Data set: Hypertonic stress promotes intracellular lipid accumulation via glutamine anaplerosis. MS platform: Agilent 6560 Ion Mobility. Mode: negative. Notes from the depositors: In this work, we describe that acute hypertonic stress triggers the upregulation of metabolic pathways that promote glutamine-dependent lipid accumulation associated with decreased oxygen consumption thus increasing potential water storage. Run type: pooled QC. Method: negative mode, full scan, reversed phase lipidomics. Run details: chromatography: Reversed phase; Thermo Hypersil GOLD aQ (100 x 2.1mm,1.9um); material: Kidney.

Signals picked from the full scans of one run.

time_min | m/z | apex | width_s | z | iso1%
6.37 | 299.0058 | 8.1e3 | 15 | - | -
6.39 | 452.3136 | 9.3e3 | 10 | - | -
6.42 | 548.2966 | 2.3e4 | 11 | 1 | 34
6.42 | 534.3549 | 1.3e4 | 14 | 1 | 41
6.42 | 1029.6867 | 1.1e4 | 8 | 1 | 61
6.44 | 505.0182 | 9.0e3 | 81 | - | -
6.46 | 485.3394 | 1.2e4 | 13 | - | -
6.51 | 291.2328 | 2.2e4 | 7 | - | -
6.51 | 719.5634 | 1.8e4 | 7 | 1 | 48
6.51 | 1044.9324 | 1.0e4 | 38 | - | -
6.51 | 407.0090 | 8.2e3 | 83 | - | -
6.51 | 429.2824 | 8.0e3 | 17 | - | -
6.52 | 411.3470 | 1.2e4 | 11 | - | -
6.52 | 692.4494 | 1.2e4 | 10 | 1 | 40
6.52 | 264.9909 | 9.4e3 | 21 | - | -
6.52 | 242.9874 | 8.6e3 | 15 | - | -
6.52 | 445.0162 | 8.2e3 | 26 | - | -
6.54 | 286.9940 | 9.6e3 | 11 | - | -
6.54 | 607.0341 | 7.7e3 | 11 | - | -
6.57 | 354.3012 | 1.3e4 | 9 | - | -
6.57 | 283.0020 | 8.7e3 | 31 | - | -
6.57 | 230.9970 | 8.6e3 | 18 | - | -
6.57 | 489.0180 | 7.7e3 | 56 | - | -
6.59 | 385.0068 | 8.4e3 | 5 | - | -
6.59 | 441.0096 | 8.3e3 | 31 | - | -
6.61 | 381.0090 | 9.2e3 | 137 | - | -
6.62 | 437.0164 | 1.0e4 | 142 | - | -
6.64 | 333.0093 | 9.4e3 | 71 | - | -
6.65 | 337.0002 | 1.0e4 | 26 | - | -
6.65 | 276.9926 | 9.4e3 | 9 | - | -
6.65 | 273.0094 | 8.2e3 | 9 | - | -
6.67 | 286.9989 | 1.1e4 | 29 | - | -
6.67 | 285.0011 | 9.9e3 | 47 | - | -
6.69 | 299.2587 | 1.1e4 | 12 | - | -
6.69 | 347.0096 | 8.3e3 | 11 | - | -
6.70 | 369.0051 | 9.6e3 | 21 | - | -
6.70 | 242.9913 | 9.3e3 | 10 | - | -
6.72 | 323.0094 | 1.4e4 | 184 | - | -
6.74 | 445.3165 | 1.1e4 | 11 | - | -
6.75 | 517.0204 | 8.4e3 | 96 | - | -
6.75 | 523.0215 | 8.1e3 | 100 | - | -
6.79 | 620.3926 | 2.3e4 | 11 | 1 | 40
6.79 | 280.9993 | 1.1e4 | 111 | - | -
6.79 | 292.9959 | 8.1e3 | 32 | - | -
6.80 | 295.0028 | 9.3e3 | 21 | - | -
6.82 | 267.2325 | 1.2e4 | 9 | - | -
6.82 | 313.0057 | 9.2e3 | 119 | - | -
6.82 | 230.9877 | 8.5e3 | 26 | - | -
6.84 | 483.0172 | 9.2e3 | 41 | - | -
6.84 | 231.0038 | 8.3e3 | 26 | - | -
6.84 | 457.0159 | 7.9e3 | 48 | - | -
6.85 | 319.0052 | 1.1e4 | 17 | - | -
6.85 | 359.0029 | 1.1e4 | 59 | - | -
6.85 | 330.9990 | 8.7e3 | 8 | - | -
6.87 | 355.0124 | 1.2e4 | 104 | - | -
6.89 | 335.0057 | 8.9e3 | 116 | - | -
6.89 | 359.0064 | 7.9e3 | 5 | - | -
6.90 | 254.9873 | 9.4e3 | 36 | - | -
6.92 | 353.0070 | 8.6e3 | 166 | - | -
6.92 | 283.0041 | 7.9e3 | 20 | - | -
6.95 | 337.0080 | 8.9e3 | 18 | - | -
6.95 | 527.0258 | 7.8e3 | 11 | - | -
6.97 | 437.3033 | 1.4e4 | 9 | 1 | 37
6.97 | 369.0050 | 1.0e4 | 9 | - | -
6.97 | 242.9913 | 9.4e3 | 8 | - | -
6.97 | 271.0033 | 8.7e3 | 4 | - | -
6.99 | 267.0002 | 8.5e3 | 23 | - | -
6.99 | 274.9979 | 8.0e3 | 14 | - | -
7.09 | 368.9997 | 9.7e3 | 6 | - | -
7.10 | 580.3971 | 1.1e4 | 11 | 1 | 40
7.10 | 242.9884 | 1.0e4 | 46 | - | -
7.12 | 411.0122 | 8.9e3 | 132 | - | -
7.12 | 262.9930 | 8.0e3 | 15 | - | -
7.12 | 216.9905 | 7.6e3 | 73 | - | -
7.14 | 324.9991 | 9.3e3 | 18 | - | -
7.15 | 276.9969 | 1.0e4 | 74 | - | -
7.15 | 241.0048 | 9.5e3 | 5 | - | -
7.15 | 397.0120 | 8.9e3 | 57 | - | -
7.15 | 304.9975 | 8.8e3 | 7 | - | -
7.17 | 273.0096 | 9.2e3 | 26 | - | -
7.17 | 459.0165 | 8.0e3 | 107 | - | -
7.19 | 280.9985 | 1.0e4 | 6 | - | -
7.19 | 359.0018 | 9.7e3 | 17 | - | -
7.19 | 230.9984 | 8.7e3 | 16 | - | -
7.20 | 375.0059 | 1.0e4 | 65 | - | -
7.20 | 283.0027 | 9.1e3 | 7 | - | -
7.20 | 353.0068 | 8.5e3 | 18 | - | -
7.24 | 638.5763 | 9.8e3 | 7 | - | -
7.24 | 415.2859 | 9.3e3 | 8 | - | -
7.24 | 649.0314 | 8.0e3 | 24 | - | -
7.25 | 377.0097 | 8.8e3 | 77 | - | -
7.25 | 254.9878 | 8.8e3 | 14 | - | -
7.29 | 394.3323 | 9.7e3 | 8 | - | -
7.30 | 551.4661 | 1.0e4 | 29 | - | -
7.30 | 425.3625 | 7.6e3 | 12 | - | -
7.32 | 283.0058 | 1.0e4 | 26 | - | -
7.32 | 411.3469 | 8.8e3 | 30 | - | -
7.32 | 293.2479 | 8.7e3 | 7 | - | -
7.34 | 127.0398 | 1.0e4 | 39 | - | -
7.34 | 409.0107 | 8.4e3 | 149 | - | -
